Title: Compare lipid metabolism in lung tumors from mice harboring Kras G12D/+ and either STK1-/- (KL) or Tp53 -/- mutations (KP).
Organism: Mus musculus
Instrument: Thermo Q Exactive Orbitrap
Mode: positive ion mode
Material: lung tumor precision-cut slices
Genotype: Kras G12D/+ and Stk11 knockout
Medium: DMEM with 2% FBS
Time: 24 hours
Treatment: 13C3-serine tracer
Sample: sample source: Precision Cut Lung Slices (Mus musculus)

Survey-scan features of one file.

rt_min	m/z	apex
12.35	1492.171	8.3e5
12.35	581.497	8.3e5
12.35	1313.858	7.5e5
12.36	745.621	4.4e6
12.36	651.535	3.1e6
12.36	1516.075	3.0e6
12.36	856.581	2.9e6
12.36	703.574	2.6e6
12.36	1626.147	2.5e6
12.36	1604.199	2.3e6
12.36	1542.088	2.2e6
12.36	680.525	1.7e6
12.36	1510.078	1.4e6
12.36	800.559	1.4e6
12.36	813.770	1.1e6
12.36	1585.191	1.0e6
12.36	823.604	9.9e5
12.36	772.696	8.5e5
12.36	595.472	6.9e5
12.36	1540.077	6.9e5
12.37	762.543	6.3e6
12.37	1526.112	4.9e6
12.37	1560.137	3.9e6
12.37	900.802	3.7e6
12.37	1584.097	3.5e6
12.37	764.521	2.4e6
12.37	903.811	2.1e6
12.37	828.611	1.9e6
12.37	814.535	1.9e6
12.37	802.625	1.8e6
12.37	852.774	1.3e6
12.37	651.511	1.3e6
12.37	824.769	1.2e6
12.37	906.790	9.8e5
12.37	858.794	9.7e5
12.37	910.632	9.5e5
12.37	805.594	9.1e5
12.37	953.826	8.4e5
12.38	1536.135	3.8e6
12.38	1519.093	3.0e6
12.38	1562.148	2.7e6
12.38	1580.196	2.3e6
12.38	1540.124	2.1e6
12.38	872.761	1.6e6
12.38	1505.128	1.5e6
12.38	614.486	1.2e6
12.38	1602.144	6.3e6
12.38	832.582	4.7e6
12.38	1558.178	4.6e6
12.38	704.559	2.1e6
12.38	1592.162	1.6e6
12.38	776.616	1.5e6
12.38	1354.894	9.3e5
12.39	1492.075	1.8e6
12.40	1337.867	6.0e6
12.40	1560.096	5.2e6
12.40	1534.178	4.0e6
12.40	780.590	3.1e6
12.40	1494.090	3.0e6
12.40	1311.851	2.4e6
12.40	1517.134	2.2e6
12.40	1520.101	1.8e6
12.40	855.784	8.6e5
12.41	1466.153	7.4e6
12.41	1552.171	5.4e6
12.41	806.606	1.8e6
12.42	1502.113	4.9e6
12.42	607.513	2.9e6
12.42	1488.172	1.5e6
12.43	860.616	3.6e6
12.43	741.560	3.0e6
12.43	790.612	2.8e6
12.43	1444.110	2.7e6
12.43	1443.099	1.4e6
12.43	1525.138	8.0e5
12.43	1509.108	7.7e5
12.44	627.535	6.4e6
12.44	1527.221	2.1e6
12.44	1450.121	1.7e6
12.44	791.538	1.5e6
12.45	606.509	6.9e6
12.45	1468.167	3.0e6
12.45	603.535	2.5e6
12.45	812.660	2.3e6
12.45	886.632	1.7e6
12.45	589.482	1.6e6
12.45	1595.246	1.0e6
12.45	571.472	8.9e5
12.45	738.543	8.8e6
12.45	1512.095	5.7e6
12.45	1442.097	2.3e6
12.45	1339.873	2.2e6
12.45	1444.070	2.2e6
12.45	1512.176	1.2e6
12.45	844.585	1.1e6
12.45	1457.115	1.0e6
12.46	740.557	7.5e6
12.46	1420.074	1.3e6
12.46	767.541	8.9e5
12.46	818.569	8.3e5
